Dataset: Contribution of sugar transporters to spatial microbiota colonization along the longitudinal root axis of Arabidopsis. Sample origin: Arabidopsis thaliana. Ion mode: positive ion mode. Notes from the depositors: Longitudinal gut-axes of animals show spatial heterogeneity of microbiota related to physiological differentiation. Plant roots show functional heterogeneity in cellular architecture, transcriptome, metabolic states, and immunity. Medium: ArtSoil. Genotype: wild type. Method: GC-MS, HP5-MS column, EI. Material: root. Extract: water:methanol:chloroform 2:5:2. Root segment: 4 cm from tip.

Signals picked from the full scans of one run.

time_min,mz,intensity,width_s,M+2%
16.14,326.967,1.1e4,2,-
16.14,295.102,9.1e3,2,-
16.14,460.951,7.8e3,2,32
16.14,577.123,7.4e3,1,43
16.14,324.989,6.9e3,2,-
16.14,534.969,6.5e3,2,44
16.14,399.005,5.6e3,2,-
16.14,489.055,4.5e3,2,36
16.14,327.967,3.4e3,2,-
16.14,268.000,3.1e3,2,-
16.16,217.094,3.6e3,3,-
16.16,131.084,3.6e3,1,-
16.20,252.116,4.4e3,3,-
16.21,252.114,4.7e3,4,-
16.24,327.268,3.2e3,1,-
16.28,78.025,5.9e3,32,-
16.28,231.092,5.7e3,2,-
16.28,241.105,3.6e3,2,-
16.29,129.071,2.5e4,2,-
16.29,191.090,1.7e4,2,11
16.29,129.036,1.7e4,2,-
16.29,117.037,1.5e4,2,9
16.29,103.056,1.5e4,2,-
16.29,331.155,1.1e4,2,26
16.29,204.098,9.2e3,2,-
16.29,216.011,7.2e3,2,-
16.29,245.109,6.3e3,2,-
16.29,155.084,5.0e3,1,-
16.29,143.053,4.9e3,2,-
16.29,155.052,4.5e3,1,-
16.29,221.083,4.4e3,4,-
16.29,203.090,4.2e3,2,-
16.29,130.067,4.0e3,2,-
16.29,81.033,3.8e3,2,-
16.29,69.029,3.8e3,1,-
16.29,134.044,3.2e3,2,-
16.29,110.022,3.2e3,2,-
16.29,249.080,3.1e3,1,-
16.29,229.107,1.0e4,2,-
16.29,189.072,9.4e3,2,-
16.29,77.024,8.5e3,37,-
16.29,133.047,7.6e3,1,-
16.29,133.014,7.2e3,2,-
16.29,305.139,5.6e3,2,-
16.29,89.041,5.2e3,3,-
16.29,332.155,3.9e3,2,-
16.29,230.107,3.8e3,2,-
16.29,127.024,3.2e3,104,-
16.29,183.047,3.1e3,2,-
16.31,157.067,1.3e4,3,-
16.31,205.105,1.9e4,3,13
16.31,262.126,3.6e3,2,-
16.32,327.304,1.3e4,2,8
16.34,78.027,4.6e3,2,-
16.35,133.059,3.7e3,2,-
16.36,290.123,1.2e4,2,-
16.36,292.130,3.6e3,2,11
16.36,392.171,3.5e3,2,25
16.37,217.092,1.9e4,2,9
16.37,316.140,2.3e4,2,11
16.37,301.117,8.3e3,2,12
16.37,202.067,7.6e3,2,-
16.43,221.083,3.7e3,2,-
16.44,361.166,6.5e3,2,15
16.47,217.102,8.3e3,5,-
16.47,129.070,4.7e3,4,-
16.51,319.156,2.8e4,4,15
16.51,217.105,1.0e4,3,-
16.51,205.106,8.7e3,4,-
16.51,103.057,4.1e3,4,-
16.51,117.037,3.9e3,4,-
16.52,157.068,6.3e3,4,11
16.52,129.073,4.6e3,1,-
16.56,369.122,7.0e3,2,26
16.56,207.033,9.0e3,2,16
16.56,295.102,8.9e3,2,19
16.56,281.050,8.3e3,2,18
16.57,221.084,1.7e4,2,12
16.57,316.141,3.8e3,2,-
16.58,217.094,3.4e3,1,-
16.58,78.025,5.1e3,10,-
16.66,221.083,4.6e3,2,19
16.70,217.096,3.7e3,5,-
16.74,145.029,1.1e4,1,-
16.74,178.170,7.6e3,2,-
16.74,149.128,6.1e3,2,-
16.74,149.090,5.6e3,1,-
16.74,136.087,4.0e3,1,-
16.74,381.136,3.1e3,2,-
16.74,164.145,3.0e3,1,-
16.74,143.052,3.0e3,1,-
16.74,129.037,2.6e4,4,24
16.74,95.085,2.1e4,2,-
16.74,262.227,1.6e4,1,-
16.74,80.060,1.3e4,2,-
16.74,93.069,1.2e4,2,-
16.74,82.077,1.1e4,2,-
16.74,409.129,1.0e4,2,19
16.74,121.100,1.0e4,1,-
16.74,109.100,9.5e3,2,-
16.74,68.061,9.3e3,1,-
16.74,94.077,9.3e3,2,-
16.74,135.114,9.0e3,2,-
16.74,96.091,8.9e3,2,-
16.74,77.030,8.7e3,1,-
16.74,107.085,8.3e3,2,-
16.74,69.069,7.9e3,3,-
16.74,150.105,7.8e3,1,-
16.74,78.035,6.2e3,1,-
16.74,83.084,5.6e3,4,-
16.74,108.091,5.4e3,2,-
16.74,61.011,5.0e3,5,-
16.74,135.078,4.9e3,1,-
16.74,131.080,4.6e3,1,-
16.74,123.115,4.4e3,2,-
16.74,97.099,4.4e3,2,-
16.74,110.106,4.2e3,2,-
16.74,122.107,3.9e3,2,-
16.74,133.099,3.8e3,1,-
16.74,97.063,3.7e3,3,-
16.74,136.119,3.6e3,1,-
16.74,220.218,3.4e3,2,-
16.76,145.068,5.2e3,2,-
16.76,78.029,4.7e3,2,-
16.77,117.036,2.9e4,3,5
16.77,339.269,2.0e4,2,7
16.77,77.027,6.3e3,2,-
16.77,84.057,4.6e3,2,-
16.77,96.056,4.1e3,3,-
16.77,199.114,3.9e3,3,-
16.77,264.243,3.2e3,2,-
16.77,98.072,4.3e3,3,-
16.77,185.099,3.1e3,3,-
16.78,131.037,5.5e3,8,-
16.78,314.286,3.1e3,2,-
16.79,93.069,1.4e4,2,-
16.79,91.054,1.0e4,2,-
16.79,94.076,7.2e3,2,-
16.79,335.237,5.8e3,2,-
16.79,108.092,5.7e3,2,-
16.79,119.084,3.8e3,3,-
16.79,133.099,3.1e3,2,-
16.79,77.031,7.9e3,1,-
16.79,107.085,7.5e3,2,-
16.79,78.036,6.6e3,1,-
16.79,105.069,4.7e3,2,-
16.79,131.080,4.2e3,2,-
16.84,333.136,2.6e4,2,14
16.84,364.176,4.5e3,2,-
16.84,394.181,3.5e3,2,-
16.84,217.099,8.5e3,3,-
16.84,202.103,3.1e3,2,-
16.86,78.026,4.5e3,9,-
16.87,357.168,2.2e4,2,10
16.87,281.051,3.1e3,5,-
16.87,221.083,4.0e3,2,-
16.93,111.080,5.6e3,2,-
16.93,93.069,4.4e3,2,-
16.93,199.113,3.0e3,1,-
16.93,359.295,2.6e4,2,8
16.93,131.052,2.5e4,1,-
16.93,132.059,2.1e4,2,-
16.93,201.129,1.8e4,2,-
16.93,185.098,1.4e4,2,-
16.93,313.254,1.4e4,2,-
16.93,69.070,1.4e4,2,-
16.93,143.052,1.3e4,2,-
16.93,133.064,1.1e4,2,-
16.93,95.085,1.1e4,2,-
16.93,257.191,1.0e4,2,-
16.93,81.069,1.0e4,2,-
16.93,67.054,1.0e4,2,-
16.93,98.072,9.1e3,2,-
16.93,61.011,8.5e3,2,-
16.93,297.222,8.4e3,2,-
16.93,171.083,7.8e3,2,-
16.93,83.084,7.3e3,2,-
16.93,97.099,6.7e3,2,-
16.93,297.290,6.1e3,2,-
16.93,72.039,6.0e3,2,-
16.93,187.112,6.0e3,2,-
16.93,243.174,6.0e3,1,-
16.93,159.083,5.9e3,1,7
16.93,241.159,5.3e3,2,-
16.93,271.206,5.1e3,2,-
16.93,215.144,4.9e3,2,-
16.93,299.237,4.7e3,2,-
16.93,97.064,4.6e3,1,-
16.93,69.030,4.5e3,1,-
16.93,109.100,4.3e3,2,-
16.93,227.144,3.9e3,2,-
16.93,71.085,3.8e3,2,-
16.93,202.129,3.8e3,1,-
16.93,85.048,3.7e3,2,-
16.93,255.175,3.2e3,1,-
16.93,229.159,3.2e3,2,-
16.93,89.041,3.1e3,2,-
16.93,99.065,3.0e3,1,-
16.97,204.098,7.1e3,2,-
16.97,285.021,5.5e3,2,-
16.97,181.066,3.9e3,2,-
16.97,228.093,3.3e3,2,-
16.97,230.109,3.2e3,2,-
16.97,469.145,3.2e3,2,-
16.97,371.113,3.0e3,2,-
16.97,422.114,2.6e4,2,19
16.97,243.119,2.1e4,2,-
16.97,407.090,2.0e4,2,19
16.97,398.114,1.6e4,2,17
16.97,255.085,1.5e4,2,24
16.97,191.091,1.5e4,2,12
16.97,369.111,1.5e4,2,-
16.97,344.149,1.4e4,2,-
16.97,217.102,1.2e4,1,-
16.97,243.064,1.1e4,2,-
16.97,133.014,1.1e4,2,-
16.97,239.055,1.1e4,2,18
16.97,271.115,1.1e4,2,12
16.97,497.139,1.0e4,2,30
16.97,242.113,1.0e4,2,-
16.97,318.146,9.6e3,2,13
16.97,345.141,9.3e3,2,11
16.97,373.089,9.1e3,2,-
16.97,131.036,8.6e3,3,-
16.97,207.031,8.6e3,4,20
16.97,317.117,8.5e3,2,-
16.97,394.119,8.4e3,2,-
16.97,387.139,7.9e3,2,-
16.97,370.116,7.9e3,2,-
16.97,81.033,7.4e3,2,-
16.97,305.140,7.4e3,2,-
16.97,133.045,7.3e3,3,-
16.97,389.125,5.2e3,2,-
16.97,156.060,5.2e3,2,-
16.97,225.046,5.0e3,2,-
16.97,244.118,5.0e3,2,-
16.97,432.197,4.6e3,2,-
16.97,395.122,4.1e3,2,-
16.97,169.068,3.8e3,2,-
16.97,109.029,3.7e3,2,-
16.97,383.108,3.4e3,2,-
16.97,313.085,3.2e3,1,-
16.97,327.123,3.2e3,2,-
16.97,113.041,3.1e3,2,-
16.97,306.144,3.0e3,2,-
16.97,180.954,3.0e3,2,-
16.97,381.110,3.0e3,2,-
16.98,270.109,9.4e3,2,-
16.98,308.065,7.2e3,2,13
16.98,433.204,5.3e3,2,-
16.98,155.053,3.5e3,2,-
16.98,367.096,3.5e3,2,-
17.07,334.143,9.2e3,2,-
17.07,103.057,8.5e3,2,-
17.07,394.180,5.9e3,2,24
17.07,335.140,4.0e3,2,-
17.07,333.136,3.0e4,2,-
17.07,172.096,5.7e3,2,-
17.07,364.177,4.5e3,2,-
17.07,189.076,3.4e3,3,-
17.09,81.033,4.3e3,2,-
17.09,331.156,3.4e3,2,-
17.12,296.121,4.2e3,2,12
17.12,217.086,3.2e3,3,-
17.12,206.075,6.0e3,1,-
17.12,296.124,4.4e3,2,-
17.12,133.028,3.9e3,3,-
17.15,252.175,3.0e3,1,-
17.16,253.098,3.0e4,2,-
17.16,84.044,9.9e3,2,9
17.16,135.056,5.1e3,2,-
17.16,110.060,4.3e3,2,-
17.16,130.033,5.2e3,2,-
17.16,158.063,3.1e3,2,-
17.17,207.032,2.5e4,2,15
17.17,295.101,1.3e4,2,-
17.17,503.103,8.7e3,2,37
17.17,324.987,7.3e3,2,-
17.17,358.065,6.3e3,2,-
17.17,265.022,4.7e3,2,-
17.17,296.103,4.6e3,2,-
17.17,133.042,3.4e3,1,-
17.17,267.999,3.1e3,2,-
17.17,400.983,1.4e4,2,29
17.17,266.999,1.1e4,2,-
17.17,415.034,1.1e4,2,27
17.17,326.968,8.9e3,2,-
17.17,369.117,5.1e3,2,25
17.17,534.967,4.9e3,2,41
17.17,460.952,4.9e3,1,27
17.17,399.005,4.4e3,2,-
17.17,489.052,4.3e3,1,33
17.17,475.001,4.1e3,2,36
17.17,458.970,3.6e3,2,-
17.17,205.054,3.3e3,1,-
17.17,279.070,3.2e3,1,-
17.17,339.039,3.0e3,2,-
17.21,78.026,4.9e3,12,-
17.21,217.090,4.0e3,3,-
17.26,218.102,4.9e3,2,-
17.32,217.092,4.0e3,2,-
17.36,78.026,4.8e3,23,-
17.42,393.158,4.1e3,1,15
17.42,217.089,4.0e3,1,-
17.45,98.059,3.9e3,2,-
17.49,133.065,7.5e3,2,-
17.49,218.105,3.3e3,3,-
17.49,319.155,1.1e4,2,15
17.50,290.122,2.5e4,3,12
17.50,217.102,1.1e4,4,-
17.50,205.105,5.7e3,3,-
17.50,117.036,3.1e3,4,-
17.54,131.085,3.1e3,1,-
17.58,221.084,1.5e4,2,13
17.58,281.050,7.9e3,2,17
17.58,295.102,7.0e3,2,22
17.58,369.120,6.0e3,2,-
17.60,217.096,6.3e3,2,-
17.60,245.101,5.1e3,2,-
17.60,319.156,4.0e3,2,-
17.65,78.027,4.6e3,13,-
17.67,355.338,6.3e3,2,10
17.68,204.098,1.1e4,4,12
17.71,315.100,2.7e4,2,12
17.71,459.161,4.4e3,2,32
17.71,217.103,1.6e4,2,-
17.71,129.036,4.0e3,3,-
17.71,299.069,2.2e4,2,14
17.71,357.110,5.7e3,2,-
17.71,129.069,4.0e3,4,-
17.71,191.091,3.2e3,4,11
17.72,387.139,1.9e4,2,19
17.72,471.160,3.1e3,1,22
17.72,247.116,3.5e3,2,-
17.77,72.044,8.7e3,2,-
17.79,217.103,2.2e4,2,10
17.79,218.107,6.0e3,3,-
17.79,101.041,4.9e3,2,-
17.79,103.056,4.2e3,2,-
17.79,147.172,3.5e3,19,-
17.79,225.050,3.2e3,2,-
17.79,105.070,3.0e3,2,-
17.80,315.099,2.5e4,2,14
17.80,357.110,2.1e4,2,16
17.80,247.116,1.4e4,2,10
17.80,471.159,1.2e4,2,23
17.80,129.069,1.0e4,2,-
17.80,160.077,9.9e3,2,-
17.80,129.035,8.7e3,2,-
17.80,157.067,7.7e3,2,-
17.80,204.098,7.6e3,3,-
17.80,191.090,7.2e3,2,-
17.80,314.092,6.8e3,2,-
17.80,133.013,6.8e3,3,-
17.80,89.041,5.2e3,2,-
17.80,211.000,5.2e3,2,-
17.80,133.047,4.9e3,2,-
17.80,331.135,4.9e3,1,-
17.80,161.084,4.8e3,2,-
17.80,130.067,4.6e3,2,-
17.80,283.038,4.0e3,2,34
17.80,189.075,3.7e3,2,-
17.80,117.034,3.2e3,3,-
17.85,78.027,4.7e3,21,-
17.89,285.275,5.9e3,2,-
17.89,69.069,3.3e3,10,-
17.89,61.026,3.1e3,1,-
17.93,387.137,1.8e4,2,22
17.93,217.091,6.9e3,6,-
17.93,315.098,6.0e3,3,-
17.93,357.109,3.8e3,2,-
17.93,299.068,1.5e4,2,14
17.99,217.089,5.5e3,4,-
17.99,129.055,5.5e3,2,-
18.03,217.087,5.1e3,1,-
18.06,217.101,1.8e4,2,-
18.06,204.098,1.1e4,2,-
18.06,292.131,7.2e3,1,-
18.06,305.137,5.9e3,2,-
18.06,375.143,4.5e3,2,23
18.06,451.212,3.2e3,2,26
18.06,129.069,3.2e3,1,-
18.12,295.101,1.5e4,2,21
18.12,415.033,1.4e4,2,28
18.12,400.983,1.2e4,2,24
18.12,266.999,1.2e4,1,19
18.12,205.103,9.7e3,2,-
18.12,326.969,9.1e3,2,-
18.12,369.118,8.3e3,2,20
18.12,324.987,7.7e3,2,-
18.12,208.032,6.4e3,2,-
18.12,117.036,5.6e3,3,-
18.12,460.953,5.1e3,2,28
18.12,399.004,4.9e3,2,-
18.12,133.051,4.8e3,3,-
18.12,209.028,4.5e3,2,-
18.12,475.001,4.5e3,2,41
18.12,299.065,3.9e3,1,18
18.12,279.069,3.7e3,2,-
18.12,205.050,3.7e3,1,-
